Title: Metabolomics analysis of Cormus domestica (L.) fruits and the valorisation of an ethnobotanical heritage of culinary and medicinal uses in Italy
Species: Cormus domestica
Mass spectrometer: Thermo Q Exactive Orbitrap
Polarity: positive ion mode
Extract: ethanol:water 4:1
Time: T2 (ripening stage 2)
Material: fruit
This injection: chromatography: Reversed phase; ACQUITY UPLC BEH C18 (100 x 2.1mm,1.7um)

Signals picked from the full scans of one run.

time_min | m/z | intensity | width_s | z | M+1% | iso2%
0.71 | 162.0581 | 3.1e7 | 9 | - | - | -
0.71 | 139.0023 | 1.6e7 | 6 | - | - | -
0.72 | 170.0809 | 1.5e7 | 5 | 1 | 9 | -
0.75 | 85.0283 | 7.2e7 | 1 | - | - | -
0.77 | 129.0544 | 3.4e7 | 17 | - | - | -
0.78 | 231.0838 | 9.5e7 | 22 | 1 | 9 | 1
0.79 | 205.0679 | 2.8e7 | 1 | 1 | 7 | -
0.79 | 219.0262 | 1.5e7 | 1 | - | - | -
0.82 | 205.0679 | 2.1e7 | 1 | - | - | -
0.82 | 219.0263 | 1.2e7 | 1 | - | - | -
0.86 | 127.0388 | 9.8e7 | 2 | - | - | -
0.87 | 182.0809 | 1.2e7 | 18 | - | - | -
0.87 | 85.0283 | 7.8e7 | 2 | - | - | -
0.87 | 115.0389 | 1.6e7 | 7 | - | - | -
0.90 | 268.1038 | 1.1e7 | 8 | 1 | 10 | -
0.93 | 171.0262 | 3.1e7 | 6 | 1 | 6 | -
0.93 | 171.0624 | 1.8e7 | 7 | - | - | -
0.94 | 205.0679 | 2.4e7 | 1 | 1 | 7 | -
0.94 | 113.0595 | 1.6e7 | 21 | - | - | -
0.95 | 145.0494 | 5.8e7 | 5 | - | - | -
0.95 | 85.0283 | 5.4e7 | 3 | - | - | -
0.95 | 132.1017 | 3.7e7 | 1 | - | - | -
0.97 | 132.1017 | 5.2e7 | 3 | - | - | -
0.99 | 73.0647 | 4.7e7 | 2 | - | - | -
1.00 | 205.0679 | 2.6e7 | 2 | 1 | 7 | -
1.00 | 185.0418 | 1.2e7 | 134 | - | - | -
1.01 | 73.0647 | 6.1e7 | 3 | - | - | -
1.01 | 189.0756 | 3.7e7 | 11 | 1 | 9 | 1
1.03 | 229.0681 | 3.9e7 | 11 | 1 | 8 | -
1.04 | 155.0827 | 2.1e7 | 8 | - | - | -
1.05 | 73.0647 | 5.7e7 | 3 | - | - | -
1.07 | 132.1017 | 1.1e8 | 3 | 1 | 7 | -
1.07 | 113.0572 | 3.4e7 | 8 | 1 | 4 | -
1.07 | 73.0647 | 5.2e7 | 2 | - | - | -
1.07 | 129.0544 | 3.5e7 | 5 | - | - | -
1.07 | 86.0963 | 1.3e7 | 9 | 1 | 6 | -
1.08 | 85.0283 | 5.0e7 | 5 | - | - | -
1.09 | 73.0647 | 3.9e7 | 2 | - | - | -
1.12 | 145.0494 | 5.0e7 | 2 | - | - | -
1.12 | 315.1047 | 2.5e7 | 12 | 1 | 13 | 2
1.12 | 131.0701 | 1.9e7 | 24 | 1 | 7 | -
1.14 | 145.0494 | 4.8e7 | 4 | - | - | -
1.14 | 85.0283 | 4.6e7 | 1 | - | - | -
1.15 | 132.1017 | 7.1e7 | 3 | - | - | -
1.16 | 85.0283 | 4.4e7 | 1 | - | - | -
1.16 | 129.0544 | 3.9e7 | 2 | - | - | -
1.17 | 129.0544 | 4.0e7 | 3 | - | - | -
1.18 | 169.0469 | 2.0e7 | 10 | 1 | 7 | -
1.19 | 127.0388 | 6.9e7 | 2 | - | - | -
1.19 | 85.0283 | 4.8e7 | 3 | - | - | -
1.21 | 127.0388 | 6.6e7 | 3 | - | - | -
1.21 | 85.0283 | 4.4e7 | 4 | - | - | -
1.27 | 85.0284 | 3.8e7 | 2 | - | - | -
1.29 | 127.0388 | 6.3e7 | 4 | - | - | -
1.29 | 145.0494 | 4.2e7 | 6 | - | - | -
1.29 | 115.0388 | 1.1e7 | 4 | - | - | -
1.32 | 275.1100 | 2.6e7 | 12 | 1 | 11 | -
1.33 | 85.0283 | 4.0e7 | 4 | - | - | -
1.35 | 131.0337 | 2.5e7 | 15 | 1 | 6 | 1
1.37 | 85.0283 | 3.6e7 | 2 | - | - | -
1.40 | 127.0388 | 5.7e7 | 1 | - | - | -
1.41 | 273.0580 | 3.6e7 | 15 | 1 | 10 | -
1.43 | 127.0388 | 5.7e7 | 3 | - | - | -
1.45 | 145.0494 | 3.8e7 | 3 | - | - | -
1.45 | 122.0963 | 3.1e7 | 22 | - | - | -
1.49 | 145.0494 | 3.4e7 | 2 | - | - | -
1.50 | 122.0963 | 4.3e7 | 3 | - | - | -
1.51 | 85.0283 | 3.3e7 | 1 | - | - | -
1.51 | 127.0388 | 5.5e7 | 9 | - | - | -
1.51 | 145.0494 | 3.7e7 | 3 | - | - | -
1.52 | 122.0962 | 5.9e7 | 2 | - | - | -
1.53 | 85.0283 | 3.6e7 | 2 | - | - | -
1.55 | 145.0494 | 3.1e7 | 2 | - | - | -
1.59 | 145.0494 | 3.5e7 | 5 | - | - | -
1.59 | 85.0283 | 3.3e7 | 3 | - | - | -
1.64 | 85.0283 | 3.5e7 | 1 | - | - | -
1.65 | 85.0283 | 3.1e7 | 4 | - | - | -
1.68 | 127.0388 | 4.8e7 | 3 | - | - | -
1.70 | 85.0283 | 3.2e7 | 4 | - | - | -
1.71 | 127.0388 | 4.7e7 | 7 | - | - | -
1.75 | 145.0494 | 3.1e7 | 2 | - | - | -
1.79 | 145.0494 | 3.0e7 | 2 | - | - | -
1.82 | 127.0388 | 4.6e7 | 1 | - | - | -
1.82 | 145.0494 | 3.1e7 | 4 | - | - | -
1.83 | 85.0283 | 3.1e7 | 6 | - | - | -
1.86 | 127.0388 | 4.5e7 | 3 | - | - | -
1.91 | 127.0388 | 4.3e7 | 2 | - | - | -
1.94 | 127.0388 | 4.4e7 | 4 | - | - | -
1.95 | 166.0861 | 3.3e7 | 10 | 1 | 10 | -
1.95 | 120.0806 | 1.1e7 | 10 | 1 | 10 | -
1.96 | 145.0494 | 2.7e7 | 2 | - | - | -
1.99 | 127.0388 | 4.3e7 | 3 | - | - | -
1.99 | 145.0494 | 2.9e7 | 5 | - | - | -
2.04 | 127.0388 | 4.0e7 | 1 | - | - | -
2.04 | 85.0283 | 2.5e7 | 1 | - | - | -
2.08 | 145.0494 | 2.6e7 | 4 | - | - | -
2.12 | 127.0388 | 3.8e7 | 1 | - | - | -
2.16 | 145.0494 | 2.7e7 | 3 | - | - | -
2.18 | 127.0388 | 4.1e7 | 4 | - | - | -
2.18 | 145.0494 | 2.8e7 | 3 | - | - | -
2.28 | 127.0388 | 3.8e7 | 3 | - | - | -
2.29 | 145.0494 | 2.4e7 | 7 | - | - | -
2.31 | 127.0389 | 3.7e7 | 6 | - | - | -
2.36 | 145.0494 | 2.2e7 | 3 | - | - | -
2.41 | 127.0388 | 3.5e7 | 8 | - | - | -
2.41 | 85.0283 | 2.1e7 | 4 | - | - | -
2.47 | 85.0283 | 2.0e7 | 4 | - | - | -
2.57 | 127.0389 | 3.1e7 | 4 | - | - | -
2.61 | 127.0388 | 3.1e7 | 3 | - | - | -
2.64 | 127.0388 | 3.2e7 | 2 | - | - | -
2.64 | 145.0494 | 2.1e7 | 2 | - | - | -
2.64 | 85.0283 | 1.9e7 | 4 | - | - | -
2.65 | 220.1178 | 1.1e7 | 10 | 1 | 10 | -
2.69 | 127.0389 | 3.0e7 | 113 | - | - | -
2.70 | 85.0283 | 1.7e7 | 82 | - | - | -
2.77 | 163.0388 | 3.8e7 | 5 | - | - | -
2.81 | 152.1068 | 1.1e7 | 7 | 1 | 9 | -
2.83 | 163.0388 | 2.9e8 | 3 | 1 | 10 | -
2.83 | 353.0864 | 1.1e7 | 10 | 1 | 19 | -
2.91 | 377.0842 | 5.6e7 | 10 | 1 | 17 | 3
2.92 | 195.0651 | 3.7e7 | 9 | 1 | 11 | -
2.92 | 731.1789 | 1.5e7 | 9 | 1 | 35 | 10
2.92 | 135.0438 | 1.3e7 | 7 | 1 | 9 | -
2.92 | 163.0387 | 4.1e8 | 3 | 1 | 10 | 1
2.92 | 355.1022 | 3.7e8 | 9 | 1 | 18 | 3
2.92 | 181.0493 | 2.0e7 | 9 | 1 | 10 | -
2.92 | 400.1597 | 1.2e7 | 3 | 1 | 20 | 3
3.02 | 145.0494 | 1.8e7 | 63 | - | - | -
3.11 | 181.0833 | 1.4e7 | 5 | 1 | 9 | -
3.17 | 209.0783 | 1.9e7 | 5 | 1 | 10 | -
3.17 | 169.0858 | 1.8e7 | 5 | 1 | 10 | -
3.22 | 205.0971 | 3.6e7 | 5 | 1 | 13 | -
3.22 | 188.0705 | 2.0e7 | 5 | 1 | 11 | -
3.32 | 197.0783 | 1.4e7 | 4 | 1 | 9 | -
3.33 | 127.1116 | 1.6e7 | 7 | 1 | 8 | -
3.37 | 185.1147 | 6.8e7 | 5 | 1 | 9 | 1
3.37 | 145.1222 | 3.2e7 | 5 | 1 | 8 | -
3.37 | 109.1011 | 2.6e7 | 4 | 1 | 9 | -
3.37 | 163.1327 | 2.0e7 | 5 | 1 | 8 | -
3.41 | 114.0913 | 1.8e7 | 4 | 1 | 7 | -
3.47 | 147.0439 | 2.1e7 | 2 | - | - | -
3.51 | 147.0439 | 3.8e7 | 3 | 1 | 10 | -
3.51 | 339.1075 | 2.6e7 | 4 | 1 | 17 | 3
3.51 | 361.0892 | 1.6e7 | 4 | 1 | 17 | 3
3.60 | 204.1230 | 1.1e7 | 3 | 1 | 10 | -
3.61 | 209.0784 | 2.5e7 | 4 | 1 | 9 | -
3.61 | 169.0858 | 1.9e7 | 4 | 1 | 10 | -
3.61 | 337.1256 | 1.8e7 | 4 | 1 | 17 | 2
3.64 | 195.0627 | 2.4e7 | 3 | 1 | 9 | -
3.65 | 173.0808 | 1.2e7 | 3 | 1 | 8 | -
3.67 | 421.1679 | 1.4e7 | 4 | 1 | 17 | 4
3.75 | 130.1589 | 3.4e7 | 8 | 1 | 9 | -
3.77 | 355.1024 | 2.9e7 | 3 | 1 | 18 | 3
3.77 | 163.0388 | 1.8e7 | 4 | 1 | 10 | -
3.77 | 377.0841 | 1.7e7 | 3 | 1 | 18 | 3
3.82 | 167.0702 | 4.3e7 | 3 | 1 | 9 | -
3.83 | 351.1050 | 2.1e7 | 3 | 1 | 16 | 2
3.83 | 116.9858 | 1.1e7 | 4 | - | - | -
3.86 | 116.9858 | 1.1e7 | 2 | - | - | -
3.86 | 197.0784 | 3.4e7 | 3 | 1 | 9 | 1
3.87 | 130.1589 | 2.6e7 | 19 | - | - | -
3.92 | 116.9858 | 1.1e7 | 4 | - | - | -
3.93 | 267.1202 | 1.2e7 | 3 | 1 | 14 | -
3.93 | 138.0912 | 3.0e7 | 3 | 1 | 8 | -
3.96 | 163.0388 | 7.4e7 | 2 | 1 | 10 | 1
3.96 | 116.9858 | 1.1e7 | 2 | - | - | -
3.97 | 355.1024 | 5.0e7 | 3 | 1 | 17 | 3
3.97 | 377.0841 | 2.7e7 | 3 | 1 | 16 | 3
3.97 | 367.1361 | 1.5e7 | 3 | 1 | 17 | 2
3.99 | 349.0892 | 1.4e7 | 3 | 1 | 17 | 2
3.99 | 344.1338 | 1.2e7 | 3 | 1 | 16 | 3
4.00 | 185.0807 | 1.5e7 | 3 | 1 | 9 | -
4.01 | 480.1475 | 3.0e7 | 3 | 1 | 22 | 4
4.01 | 475.1920 | 1.6e7 | 3 | 1 | 22 | 5
4.03 | 450.1967 | 1.2e7 | 3 | 1 | 21 | 4
4.04 | 455.1521 | 2.2e7 | 3 | 1 | 20 | 4
4.04 | 116.9858 | 1.1e7 | 4 | - | - | -
4.09 | 231.1127 | 1.1e8 | 3 | 1 | 14 | 1
4.09 | 116.9858 | 1.3e7 | 3 | - | - | -
4.11 | 116.9858 | 1.2e7 | 1 | - | - | -
4.14 | 169.0858 | 2.0e7 | 5 | 1 | 9 | -
4.15 | 116.9858 | 1.3e7 | 2 | - | - | -
4.17 | 191.0678 | 2.1e7 | 3 | 1 | 9 | -
4.19 | 267.1202 | 1.5e7 | 3 | 1 | 14 | -
4.20 | 389.1780 | 1.4e7 | 4 | 1 | 17 | 3
4.21 | 193.0835 | 3.3e7 | 3 | 1 | 9 | -
4.21 | 111.0804 | 1.9e7 | 3 | 1 | 7 | -
4.21 | 145.0494 | 1.4e7 | 135 | - | - | -
4.22 | 291.0474 | 1.8e7 | 3 | 1 | 13 | 2
4.22 | 195.0651 | 1.4e7 | 3 | 1 | 12 | -
4.22 | 163.0388 | 5.7e7 | 3 | 1 | 9 | -
4.25 | 116.9858 | 1.3e7 | 7 | - | - | -
4.26 | 227.1253 | 4.1e7 | 3 | 1 | 11 | -
4.29 | 365.1205 | 1.2e7 | 3 | 1 | 18 | 3
4.30 | 116.9858 | 1.4e7 | 4 | - | - | -
4.31 | 289.0706 | 1.4e7 | 3 | 1 | 17 | 2
4.32 | 193.0835 | 2.5e7 | 3 | 1 | 10 | -
4.37 | 227.1252 | 1.6e7 | 3 | 1 | 11 | -
4.39 | 441.1732 | 4.2e7 | 3 | 1 | 20 | 4
4.39 | 257.1382 | 1.2e7 | 3 | 1 | 14 | -
